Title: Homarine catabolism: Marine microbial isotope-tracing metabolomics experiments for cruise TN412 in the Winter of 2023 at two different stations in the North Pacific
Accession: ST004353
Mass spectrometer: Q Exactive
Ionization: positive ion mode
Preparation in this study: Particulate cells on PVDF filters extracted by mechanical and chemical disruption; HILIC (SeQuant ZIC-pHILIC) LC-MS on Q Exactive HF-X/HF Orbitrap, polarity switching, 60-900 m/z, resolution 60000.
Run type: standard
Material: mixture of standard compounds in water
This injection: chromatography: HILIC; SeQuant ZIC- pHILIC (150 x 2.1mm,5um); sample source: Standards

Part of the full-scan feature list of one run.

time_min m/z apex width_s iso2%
7.63 215.088 4.8e4 10 -
7.63 82.066 3.8e4 10 -
7.63 163.076 3.8e4 7 -
7.64 233.112 3.7e4 11 -
7.66 147.081 3.4e4 8 -
7.67 88.051 5.3e4 14 -
7.67 329.280 4.3e4 11 -
7.67 208.063 3.4e4 8 -
7.69 115.123 3.9e4 14 -
7.70 383.218 5.6e4 16 -
7.70 137.082 4.1e4 15 -
7.70 172.097 3.4e4 6 -
7.72 167.037 1.5e5 16 -
7.72 206.028 1.2e5 28 -
7.72 107.071 4.4e4 13 -
7.72 279.159 4.4e4 7 -
7.72 162.076 4.0e4 12 -
7.72 290.269 3.7e4 6 -
7.72 112.175 3.7e4 12 -
7.72 111.092 3.2e4 5 -
7.72 158.154 3.0e4 9 -
7.72 117.102 3.0e4 8 -
7.73 96.081 7.0e4 46 -
7.73 84.012 3.9e4 9 -
7.73 270.148 2.9e4 8 -
7.75 249.022 4.0e4 6 -
7.75 109.102 3.7e4 5 -
7.76 102.034 5.0e4 10 -
7.78 324.166 1.2e5 16 -
7.78 191.111 7.2e4 13 -
7.78 353.936 4.9e4 17 -
7.78 89.071 4.5e4 14 -
7.79 241.004 4.3e4 6 -
7.79 222.112 3.5e4 6 -
7.79 123.999 3.3e4 5 -
7.81 352.197 6.8e4 17 -
7.82 172.116 1.9e5 219 -
7.82 270.965 9.2e4 20 -
7.82 126.066 7.0e4 4 -
7.82 316.189 5.9e4 20 -
7.82 383.400 4.6e4 17 -
7.84 329.121 1.6e5 20 -
7.84 212.033 7.0e4 34 -
7.84 343.100 6.2e4 8 -
7.84 376.981 5.9e4 17 -
7.84 230.248 3.6e4 13 -
7.85 101.060 9.7e4 32 -
7.85 336.327 5.8e4 9 -
7.87 100.937 1.6e5 16 -
7.87 130.159 1.3e5 40 -
7.87 178.384 1.2e5 12 -
7.87 179.628 1.2e5 11 -
7.87 338.144 1.1e5 12 -
7.87 106.948 7.1e4 13 -
7.87 152.082 5.1e4 10 -
7.87 134.007 5.1e4 11 -
7.88 163.981 1.9e5 13 -
7.88 85.077 1.8e5 8 -
7.88 115.948 1.1e5 10 -
7.88 90.917 9.5e4 13 -
7.88 366.176 6.0e4 16 -
7.88 292.960 5.3e4 13 -
7.90 159.031 7.0e4 11 -
7.90 160.994 6.4e4 11 -
7.90 128.082 4.7e4 14 -
7.91 90.092 1.2e5 38 -
7.91 148.958 8.5e4 12 -
7.91 91.042 3.9e4 8 -
7.93 237.058 1.2e5 13 -
7.93 117.055 1.0e5 15 -
7.93 136.994 9.5e4 11 -
7.93 104.969 9.1e4 13 -
7.93 204.994 8.4e4 29 -
7.93 83.015 5.8e4 37 -
7.93 102.034 5.5e4 6 -
7.93 108.056 5.4e4 11 -
7.96 215.088 6.1e4 24 -
7.97 220.133 6.7e4 84 -
7.97 139.050 5.2e4 5 -
7.99 94.546 7.3e4 25 -
7.99 210.058 6.2e4 18 -
8.00 136.022 9.6e4 128 -
8.00 95.050 9.4e4 61 -
8.00 217.108 5.5e4 10 -
8.02 236.125 6.2e4 10 -
8.02 67.055 6.0e4 19 -
8.02 336.326 5.6e4 18 -
8.03 93.070 1.4e5 158 -
8.03 204.883 8.6e4 13 -
8.03 204.277 6.1e4 4 -
8.03 88.051 5.4e4 23 -
8.05 382.083 2.2e5 14 -
8.05 244.105 1.2e5 16 -
8.05 176.066 1.0e5 10 -
8.05 193.134 5.9e4 50 -
8.06 125.108 7.7e4 15 -
8.06 69.071 7.7e4 12 -
8.06 216.058 6.3e4 8 -
8.06 341.104 5.2e4 14 -
8.06 112.062 4.3e4 17 -
8.06 216.067 3.6e4 30 -
8.08 203.368 7.5e4 14 -
8.08 352.197 5.6e4 12 -
8.08 290.269 4.3e4 30 -
8.08 111.805 4.3e4 58 -
8.08 95.019 3.8e4 10 -
8.09 126.066 2.6e5 6 -
8.09 152.082 2.5e5 5 -
8.09 127.087 2.4e5 6 -
8.09 103.087 2.2e5 4 -
8.09 165.114 2.1e5 5 -
8.09 186.944 2.0e5 24 -
8.09 111.092 1.9e5 5 -
8.09 166.098 1.9e5 7 -
8.09 100.040 1.8e5 6 -
8.09 87.092 1.8e5 5 -
8.09 138.066 1.7e5 8 -
8.09 145.050 1.4e5 14 -
8.09 195.088 1.2e5 11 -
8.09 109.076 1.2e5 10 -
8.09 100.051 1.1e5 5 -
8.09 226.937 1.1e5 15 -
8.09 274.911 1.1e5 5 -
8.09 123.056 9.3e4 5 -
8.09 117.103 6.6e4 12 -
8.09 72.045 5.9e4 13 -
8.09 105.045 4.9e4 13 -
8.11 64.017 1.0e5 14 -
8.11 324.077 6.6e4 16 -
8.12 93.041 7.4e4 14 -
8.14 110.097 5.5e4 54 -
8.14 383.400 3.4e4 10 -
8.15 250.051 1.5e5 19 -
8.15 194.022 1.1e5 13 -
8.15 445.165 8.1e4 16 -
8.15 234.185 4.3e4 31 -
8.15 166.050 4.2e4 11 -
8.15 252.013 3.7e4 7 -
8.15 158.154 3.4e4 6 -
8.17 61.011 7.7e4 9 -
8.17 339.264 5.6e4 16 -
8.17 234.015 5.1e4 13 -
8.17 180.159 5.1e4 49 -
8.17 112.421 3.8e4 36 -
8.17 212.020 3.5e4 6 -
8.18 400.039 1.8e5 12 -
8.18 315.159 5.2e4 27 -
8.18 115.123 4.0e4 51 -
8.20 151.058 7.2e4 10 -
8.20 257.153 5.0e4 33 -
8.20 213.054 4.8e4 8 -
8.20 329.280 3.2e4 44 -
8.21 87.027 1.1e5 14 -
8.21 277.011 3.7e4 13 -
8.23 181.053 4.2e4 9 -
8.24 429.074 4.5e4 11 -
8.24 226.108 3.3e4 10 -
8.24 259.013 3.1e4 7 -
8.26 412.983 4.6e4 8 -
8.26 278.045 4.5e4 13 -
8.27 257.978 7.1e4 11 -
8.27 213.094 7.1e4 9 -
8.27 219.047 3.5e4 21 -
8.27 223.097 2.9e4 9 -
8.27 310.311 2.7e4 7 -
8.27 315.301 2.7e4 10 -
8.29 167.017 3.9e4 9 -
8.31 136.087 1.9e5 6 -
8.31 114.067 1.8e5 4 -
8.31 151.098 1.6e5 6 -
8.31 117.066 1.6e5 5 -
8.31 123.067 1.5e5 6 -
8.31 102.067 1.4e5 4 -
8.31 126.066 1.3e5 5 -
8.31 232.154 1.3e5 5 -
8.31 152.082 1.2e5 4 -
8.31 166.098 1.1e5 5 -
8.31 111.092 8.0e4 7 -
8.31 189.011 7.6e4 11 -
8.31 115.087 6.9e4 7 -
8.31 171.001 6.0e4 11 -
8.31 171.077 5.5e4 5 -
8.31 69.045 4.4e4 24 -
8.31 173.082 4.1e4 9 -
8.31 103.051 3.8e4 6 -
8.31 172.109 3.7e4 7 -
8.31 198.124 3.2e4 9 -
8.31 99.092 2.7e4 7 -
8.32 184.028 5.9e4 12 -
8.32 200.988 4.8e4 12 -
8.32 210.079 3.2e4 11 -
8.34 131.053 5.8e4 7 -
8.34 231.072 4.9e4 8 -
8.34 308.048 4.2e4 15 -
8.34 211.075 4.1e4 14 -
8.34 168.069 3.8e4 44 -
8.34 97.089 3.4e4 42 -
8.34 115.095 3.2e4 16 -
8.35 313.090 8.5e4 23 -
8.35 222.970 6.1e4 13 -
